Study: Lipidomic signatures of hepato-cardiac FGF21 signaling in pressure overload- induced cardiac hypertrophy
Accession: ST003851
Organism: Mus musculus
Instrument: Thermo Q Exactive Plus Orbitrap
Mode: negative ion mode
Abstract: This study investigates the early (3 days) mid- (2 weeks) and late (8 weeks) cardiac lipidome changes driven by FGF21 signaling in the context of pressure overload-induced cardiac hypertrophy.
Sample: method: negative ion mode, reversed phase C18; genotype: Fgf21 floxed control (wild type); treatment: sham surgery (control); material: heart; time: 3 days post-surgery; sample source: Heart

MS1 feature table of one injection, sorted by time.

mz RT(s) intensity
481.0133 125 6.6e4
511.0402 125 6.6e4
303.2334 125 1.3e5
368.9996 125 7.5e4
432.1616 126 1.1e5
219.8323 129 8.9e4
215.8453 130 2.1e5
220.8868 131 1.4e5
222.8839 131 9.2e4
429.1744 131 1.7e5
554.3834 132 9.8e4
212.9972 133 7.7e4
624.3888 134 9.5e4
164.8943 134 6.5e4
202.9388 134 6.4e4
403.0215 135 6.5e4
424.1568 135 1.2e5
212.9974 135 7.5e4
377.1644 135 6.7e4
455.0142 135 6.4e4
522.1387 136 1.4e5
456.8331 136 9.2e4
279.2332 136 8.4e4
201.9399 136 6.3e4
158.9770 140 7.2e4
198.8735 140 6.8e4
234.8196 144 8.9e4
405.1745 151 7.2e4
200.8511 151 1.6e5
256.9553 152 6.7e4
417.8764 153 9.4e4
287.9039 154 1.4e5
197.8558 155 8.1e4
229.8612 155 7.8e4
300.7845 156 9.7e4
299.7767 160 6.9e4
441.2038 167 1.6e5
401.8813 170 1.4e5
161.8929 171 6.5e4
353.1645 172 6.5e4
384.1618 173 3.3e5
498.1389 174 1.1e5
400.1564 174 9.4e4
245.0043 174 7.3e4
437.0235 176 8.8e4
369.0360 176 7.6e4
391.0023 176 7.5e4
347.0138 176 6.7e4
289.0117 176 6.5e4
186.9978 177 9.5e4
308.9981 177 7.7e4
230.9882 177 7.4e4
260.8991 178 2.3e5
332.8274 178 1.6e5
528.1870 178 9.5e4
419.0328 178 8.5e4
433.0120 178 8.2e4
565.7145 178 7.9e4
447.0278 178 7.8e4
331.8294 178 7.3e4
319.0027 178 7.2e4
525.1879 178 7.2e4
429.0369 178 7.0e4
569.0242 178 6.6e4
514.2244 179 2.6e5
780.5223 179 1.6e5
531.1867 179 1.3e5
722.6000 179 1.3e5
841.4909 179 1.3e5
529.1854 179 9.8e4
337.0299 179 9.3e4
313.8631 179 6.9e4
515.0150 179 6.7e4
643.0405 179 6.3e4
455.2325 180 2.4e5
843.4904 180 1.4e5
403.3071 180 1.4e5
473.2830 180 1.1e5
530.1874 180 9.6e4
840.4909 180 8.9e4
293.1763 180 8.6e4
265.1481 180 7.9e4
323.8852 180 7.4e4
340.9407 180 7.3e4
297.8679 180 6.7e4
397.0308 180 6.7e4
479.0338 180 6.7e4
311.1692 181 2.9e5
343.8534 181 1.9e5
491.7839 181 1.4e5
314.8610 181 1.4e5
340.8602 181 1.3e5
291.0076 181 1.3e5
489.7886 181 1.2e5
297.1532 181 1.1e5
440.2240 181 1.1e5
333.0188 181 1.0e5
469.0296 181 8.2e4
194.9050 181 7.7e4
757.0848 181 7.4e4
270.8709 181 7.1e4
433.0484 181 6.6e4
501.0364 181 6.4e4
161.9124 181 2.4e5
339.2006 181 2.1e5
490.7864 181 1.4e5
401.0059 181 7.8e4
240.8900 181 7.2e4
298.8657 181 6.9e4
236.9954 181 6.8e4
481.3327 181 6.2e4
579.0278 182 8.5e4
356.9082 182 8.2e4
403.0214 182 7.7e4
193.0861 182 6.3e4
199.8638 182 1.5e5
202.8582 182 1.2e5
190.8583 182 8.2e4
197.0023 182 8.1e4
192.8554 182 7.8e4
297.1628 182 7.8e4
395.0153 182 7.6e4
423.0078 182 7.5e4
601.0306 182 7.3e4
543.0465 182 6.4e4
255.0261 182 6.3e4
373.0110 183 1.5e5
355.0203 183 1.2e5
323.0139 183 1.2e5
212.9973 183 1.0e5
415.0214 183 9.8e4
383.0155 183 9.3e4
162.9976 183 9.3e4
465.0181 183 9.0e4
497.0245 183 8.5e4
305.0234 183 8.1e4
551.0335 183 7.8e4
284.9970 183 7.3e4
349.0137 183 6.8e4
365.0248 183 6.8e4
483.0089 183 6.7e4
385.0113 183 6.7e4
230.9881 183 6.7e4
451.0389 183 6.6e4
195.0066 183 6.4e4
241.0103 184 1.3e5
273.0170 184 1.0e5
405.0172 184 8.8e4
387.0267 184 8.8e4
561.0371 184 7.6e4
410.1773 184 7.1e4
223.0194 184 6.6e4
277.0108 184 6.2e4
511.0400 184 6.2e4
341.0043 184 1.1e5
492.3466 191 1.7e5
494.3624 196 6.5e4
839.4881 198 2.3e5
864.5410 199 9.1e4
234.8196 199 8.8e4
198.8735 201 1.8e5
511.2773 202 1.1e5
815.4882 204 1.5e5
866.5566 211 2.5e5
864.5415 211 1.3e5
417.8764 211 8.2e4
882.5520 212 1.3e5
791.4881 214 1.4e5
624.4254 215 3.1e5
650.4414 215 8.9e4
818.5568 215 8.7e4
212.9974 215 7.1e4
778.5044 220 1.3e5
794.4991 220 8.2e4
767.4882 221 1.1e5
776.4884 221 7.5e4
173.9251 224 8.8e4
804.5202 226 1.2e5
802.5041 228 7.0e4
879.5046 228 6.6e4
633.4381 228 9.7e4
324.8948 228 7.6e4
551.0338 228 6.8e4
387.0268 229 9.2e4
230.9883 229 8.2e4
415.2117 229 7.5e4
303.0076 229 7.0e4
501.0363 229 6.8e4
386.2092 229 3.2e5
412.1929 229 2.6e5
243.9529 229 1.1e5
341.0044 229 1.1e5
369.0360 229 6.2e4
511.2772 230 1.6e5
526.1701 230 1.2e5
212.9973 230 8.1e4
245.0043 230 8.0e4
335.0142 230 6.9e4
451.0393 230 6.3e4
268.9857 231 7.5e4
